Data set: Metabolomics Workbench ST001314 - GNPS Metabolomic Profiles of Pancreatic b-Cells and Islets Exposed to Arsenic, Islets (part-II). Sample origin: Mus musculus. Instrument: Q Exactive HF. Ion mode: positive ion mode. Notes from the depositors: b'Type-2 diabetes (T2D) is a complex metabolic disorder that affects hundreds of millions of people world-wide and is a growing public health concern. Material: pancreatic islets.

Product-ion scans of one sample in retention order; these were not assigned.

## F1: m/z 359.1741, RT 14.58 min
tall, above 33% of base peak: 257.142 275.153. medium, 8-33%: 239.132 271.157 289.169 313.166 359.170. short, below 8%: 112.991 131.001 331.175.

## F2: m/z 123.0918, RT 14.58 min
tall, above 33% of base peak: 106.944 123.094. medium, 8-33%: 93.936 108.959. short, below 8%: 59.930 60.938 77.941 94.944 109.968 120.960.

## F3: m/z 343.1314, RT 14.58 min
tall, above 33% of base peak: 161.029. medium, 8-33%: 133.035 240.232. short, below 8%: 143.018 179.038 219.035 257.210 297.871 315.881 329.174.

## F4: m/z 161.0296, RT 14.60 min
tall, above 33% of base peak: 115.015 127.035 129.030. medium, 8-33%: 96.938 113.019 133.025 147.041. short, below 8%: 114.948 146.974 147.015.

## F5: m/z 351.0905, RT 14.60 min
tall, above 33% of base peak: 351.091. short, below 8%: 90.977 204.088 218.867 220.885 258.858 276.868 319.222 322.921 337.198.

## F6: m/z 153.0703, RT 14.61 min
tall, above 33% of base peak: 88.953 104.948 106.964. medium, 8-33%: 56.965 70.980 116.947 118.964 120.979 125.039. short, below 8%: 84.960.

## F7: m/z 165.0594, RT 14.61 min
tall, above 33% of base peak: 84.960 104.948 106.964 120.020. medium, 8-33%: 70.980 91.940 102.970 121.016 138.030 152.969.

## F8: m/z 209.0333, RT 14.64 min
tall, above 33% of base peak: 84.960. medium, 8-33%: 102.970 162.995. short, below 8%: 98.986 100.958 120.981 144.984 162.959 177.007 181.004.

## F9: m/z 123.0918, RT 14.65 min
tall, above 33% of base peak: 106.944 123.094. medium, 8-33%: 108.959. short, below 8%: 59.930 60.938 77.941 93.935 94.944 109.968 120.960.

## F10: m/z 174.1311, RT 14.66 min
tall, above 33% of base peak: 160.014 174.128. medium, 8-33%: 98.959 132.081 160.961 161.010. short, below 8%: 118.068 131.982 142.949 159.016.

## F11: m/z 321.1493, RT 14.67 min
tall, above 33% of base peak: 321.149. medium, 8-33%: 146.982 221.054. short, below 8%: 141.088 173.079 203.045 247.123 261.138 265.132 293.129.

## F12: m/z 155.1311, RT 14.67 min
tall, above 33% of base peak: 60.081 106.943 108.959 113.019 141.014. medium, 8-33%: 99.003 122.975 123.004 127.034. short, below 8%: 95.009.

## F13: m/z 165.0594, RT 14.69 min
tall, above 33% of base peak: 84.960 104.948 106.964 120.020. medium, 8-33%: 70.980 91.940 102.009 102.970 121.016 138.031.

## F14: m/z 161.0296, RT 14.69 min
tall, above 33% of base peak: 115.015 127.035 129.030. medium, 8-33%: 96.938 113.019 133.025 147.041. short, below 8%: 114.948 146.974 147.015.

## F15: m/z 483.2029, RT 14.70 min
tall, above 33% of base peak: 337.109. medium, 8-33%: 162.946 180.957 198.968 281.045 299.057 355.118 369.135. short, below 8%: 216.978 338.111.

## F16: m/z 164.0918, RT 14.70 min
tall, above 33% of base peak: 99.935 101.008 104.963 117.946 119.019. medium, 8-33%: 68.982 87.971 88.968 131.961 132.958.

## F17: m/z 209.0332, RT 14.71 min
tall, above 33% of base peak: 84.960. medium, 8-33%: 102.970 162.995. short, below 8%: 98.986 100.958 120.981 144.984 162.959 177.007 181.004.

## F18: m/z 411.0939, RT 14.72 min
tall, above 33% of base peak: 411.093. medium, 8-33%: 343.130. short, below 8%: 344.138 396.073.

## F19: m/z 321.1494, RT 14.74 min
tall, above 33% of base peak: 321.151. medium, 8-33%: 173.078 247.121. short, below 8%: 84.960 217.260 261.138 265.132 275.114 279.150 293.128.

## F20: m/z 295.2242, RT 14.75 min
tall, above 33% of base peak: 60.081 295.227. medium, 8-33%: 84.959 174.900 192.910 236.878 248.899 250.898 266.913. short, below 8%: 90.977.

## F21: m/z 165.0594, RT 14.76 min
tall, above 33% of base peak: 84.960 104.948 106.964 120.020. medium, 8-33%: 70.980 91.940 102.970 121.016 138.031 152.969.

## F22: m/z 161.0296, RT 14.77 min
tall, above 33% of base peak: 115.015 127.035 129.030. medium, 8-33%: 96.938 113.019 133.025 147.040. short, below 8%: 97.004 146.974 147.015.

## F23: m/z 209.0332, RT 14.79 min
tall, above 33% of base peak: 84.960. medium, 8-33%: 102.970 162.995. short, below 8%: 98.986 100.958 120.981 144.984 162.959 177.010 181.002.

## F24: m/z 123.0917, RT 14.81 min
tall, above 33% of base peak: 106.944 123.094. medium, 8-33%: 93.936 108.959. short, below 8%: 59.931 60.938 77.941 94.944 109.968 120.960.

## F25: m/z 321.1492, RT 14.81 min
tall, above 33% of base peak: 321.150. medium, 8-33%: 247.121. short, below 8%: 84.959 173.079 261.139 265.129 275.115 279.147 293.124 293.875.

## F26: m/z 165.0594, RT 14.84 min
tall, above 33% of base peak: 84.960 104.948 106.964 120.020 121.016. medium, 8-33%: 70.980 91.940 102.009 102.970 138.031.

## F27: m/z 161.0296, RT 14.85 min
tall, above 33% of base peak: 115.015 127.035 129.030. medium, 8-33%: 96.938 113.019 133.025 147.041. short, below 8%: 97.004 146.974 147.015.

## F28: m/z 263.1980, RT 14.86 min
tall, above 33% of base peak: 84.960 216.951 234.962 263.201. medium, 8-33%: 192.914 235.965 248.978 249.965. short, below 8%: 217.953 230.968.

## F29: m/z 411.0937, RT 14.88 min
tall, above 33% of base peak: 411.094. medium, 8-33%: 343.132. short, below 8%: 221.943 344.137 379.247 388.232 396.073.

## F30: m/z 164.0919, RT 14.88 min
tall, above 33% of base peak: 99.935 101.008 104.963 117.946 119.019. medium, 8-33%: 68.982 87.972 88.968 131.961 132.958.
